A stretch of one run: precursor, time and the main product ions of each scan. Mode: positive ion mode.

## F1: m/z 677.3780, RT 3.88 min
177.113 ... 338, 180.103 ... 397, 305.156 ... 324, 306.195 ... 309, 311.079 ... 667,
367.170 ... 319, 555.310 ... 319, 674.352 ... 1000, 674.866 ... 515, 675.251 ... 378

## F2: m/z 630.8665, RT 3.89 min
133.086 ... 851, 155.072 ... 567, 177.110 ... 469, 180.100 ... 448, 181.105 ... 459,
311.081 ... 995, 333.059 ... 1000, 375.201 ... 711, 393.215 ... 438, 589.176 ... 412

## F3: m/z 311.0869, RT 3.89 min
65.039 ... 57, 92.049 ... 465, 108.044 ... 717, 127.050 ... 55, 141.053 ... 83,
154.061 ... 170, 156.011 ... 245, 156.076 ... 1000, 157.080 ... 71, 173.058 ... 139

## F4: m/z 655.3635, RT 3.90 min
133.086 ... 436, 311.081 ... 269, 333.071 ... 357, 417.116 ... 257, 481.277 ... 310,
514.129 ... 288, 652.280 ... 367, 652.344 ... 1000, 652.843 ... 925, 653.327 ... 646

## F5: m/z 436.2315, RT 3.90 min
79.056 ... 60, 126.092 ... 159, 146.059 ... 68, 189.026 ... 55, 225.045 ... 60,
238.110 ... 72, 311.139 ... 1000, 312.140 ... 217, 313.141 ... 54, 385.052 ... 92

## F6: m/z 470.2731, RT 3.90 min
110.070 ... 372, 126.092 ... 93, 156.077 ... 521, 166.086 ... 143, 180.100 ... 140,
182.092 ... 127, 285.159 ... 92, 344.169 ... 148, 345.181 ... 1000, 346.183 ... 255

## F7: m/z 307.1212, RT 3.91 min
65.038 ... 68, 80.049 ... 74, 92.050 ... 349, 108.044 ... 703, 141.052 ... 99,
154.061 ... 136, 155.069 ... 59, 156.011 ... 278, 156.077 ... 1000, 173.059 ... 172

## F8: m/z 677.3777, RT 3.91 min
133.086 ... 347, 180.098 ... 275, 419.224 ... 320, 493.102 ... 313, 532.267 ... 282,
550.264 ... 430, 674.354 ... 828, 674.867 ... 1000, 675.292 ... 313, 675.364 ... 388

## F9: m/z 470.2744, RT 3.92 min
83.086 ... 102, 110.071 ... 404, 124.076 ... 96, 156.076 ... 448, 166.088 ... 139,
180.102 ... 159, 285.160 ... 104, 344.173 ... 157, 345.180 ... 1000, 346.184 ... 156

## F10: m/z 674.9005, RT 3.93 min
89.058 ... 953, 133.085 ... 868, 305.186 ... 837, 518.252 ... 938, 607.316 ... 573,
621.649 ... 573, 622.033 ... 760, 658.351 ... 659, 666.388 ... 791, 673.271 ... 1000

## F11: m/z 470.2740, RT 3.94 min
83.086 ... 83, 110.071 ... 69, 126.091 ... 84, 156.075 ... 91, 166.086 ... 91,
180.102 ... 83, 285.162 ... 57, 344.172 ... 68, 345.181 ... 1000, 346.183 ... 211

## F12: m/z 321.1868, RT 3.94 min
83.085 ... 290, 108.080 ... 1000, 126.093 ... 123, 136.075 ... 922, 150.092 ... 739,
151.095 ... 83, 162.093 ... 69, 168.101 ... 425, 178.087 ... 309, 196.097 ... 146

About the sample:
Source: Homo sapiens
Mass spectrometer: maXis
Preparation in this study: Fecal extracts analysed by C18 reversed-phase UHPLC coupled to a high-resolution Q-Exactive mass spectrometer.
Material: feces
Clinical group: healthy
Dataset: IBD Severity Part 2 Human Samples
